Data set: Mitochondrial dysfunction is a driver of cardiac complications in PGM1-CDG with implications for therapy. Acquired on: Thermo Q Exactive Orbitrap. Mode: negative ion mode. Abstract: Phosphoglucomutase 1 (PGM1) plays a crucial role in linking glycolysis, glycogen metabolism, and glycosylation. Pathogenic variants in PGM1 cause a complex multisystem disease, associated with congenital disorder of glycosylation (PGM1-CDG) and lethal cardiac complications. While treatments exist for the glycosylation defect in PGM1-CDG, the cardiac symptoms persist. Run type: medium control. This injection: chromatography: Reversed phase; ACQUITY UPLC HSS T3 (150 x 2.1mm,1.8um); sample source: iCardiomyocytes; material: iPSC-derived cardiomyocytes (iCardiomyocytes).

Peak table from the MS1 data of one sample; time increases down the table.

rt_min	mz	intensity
23.47	130.944	1.4e7
23.47	338.269	4.9e5
23.48	223.145	5.3e6
23.48	297.181	3.8e5
23.49	509.360	7.4e5
23.52	379.296	2.0e6
23.53	301.213	1.7e6
23.53	241.192	8.5e5
23.54	282.207	3.9e6
23.54	495.344	3.8e5
23.56	139.077	6.6e6
23.56	85.030	1.3e6
23.57	252.160	1.4e6
23.60	230.140	7.8e5
23.61	264.197	7.2e5
23.61	355.259	1.0e6
23.62	221.130	5.9e5
23.62	185.118	4.7e5
23.64	196.098	2.8e6
23.65	253.156	2.6e6
23.65	127.113	1.4e6
23.65	240.124	1.2e6
23.65	199.098	7.0e5
23.65	125.097	5.1e5
23.65	99.009	3.8e5
23.66	342.228	2.9e6
23.66	314.160	1.2e6
23.67	319.215	5.1e5
23.68	383.255	4.7e5
23.69	206.119	1.5e6
23.70	343.259	8.4e6
23.70	283.239	1.4e6
23.70	510.392	7.9e5
23.70	329.207	7.7e5
23.70	329.244	7.6e5
23.71	295.202	1.2e6
23.71	523.339	5.9e5
23.73	296.186	2.3e6
23.73	411.322	2.2e6
23.74	359.254	4.4e5
23.75	200.166	7.3e5
23.76	455.313	2.0e6
23.78	212.166	9.3e6
23.78	273.182	4.1e5
23.78	264.137	4.0e5
23.78	297.190	4.0e5
23.79	207.150	3.3e6
23.79	224.166	1.6e6
23.79	169.017	6.8e5
23.79	281.223	4.5e5
23.80	226.139	4.9e5
23.80	507.344	4.3e5
23.80	194.119	3.9e5
23.81	220.098	5.5e5
23.81	225.161	3.6e5
23.82	279.207	4.6e5
23.82	239.140	4.1e5
23.83	340.212	5.3e6
23.83	214.145	3.8e6
23.86	397.307	7.6e5
23.86	113.022	5.5e5
23.87	270.134	8.2e6
23.88	199.134	9.9e5
23.88	355.223	4.3e5
23.90	169.123	1.4e6
23.91	213.113	1.1e7
23.91	510.329	5.6e5
23.92	243.171	6.7e5
23.92	229.144	5.1e5
23.92	382.257	4.1e5
23.93	467.313	1.1e6
23.94	370.259	8.8e5
23.94	180.103	6.9e5
23.94	541.423	5.2e5
23.94	276.137	4.8e5
23.95	240.160	1.3e7
23.95	286.166	1.9e6
23.95	123.082	1.5e6
23.96	182.119	1.0e6
23.97	215.129	3.2e6
23.97	224.093	7.1e5
23.97	242.132	5.9e5
24.00	283.174	4.4e5
24.01	222.150	2.8e6
24.01	184.134	4.3e5
24.03	282.171	2.5e6
24.03	370.186	8.0e5
24.04	129.092	1.4e6
24.04	171.158	7.6e5
24.04	243.137	7.1e5
24.04	250.181	6.6e5
24.05	483.308	2.1e6
24.05	357.238	5.4e5
24.07	485.287	4.2e6
24.07	324.142	3.7e6
24.07	283.103	1.3e6
24.07	198.150	1.3e6
24.07	582.449	4.7e5
24.07	507.269	4.3e5
24.08	170.155	7.6e6
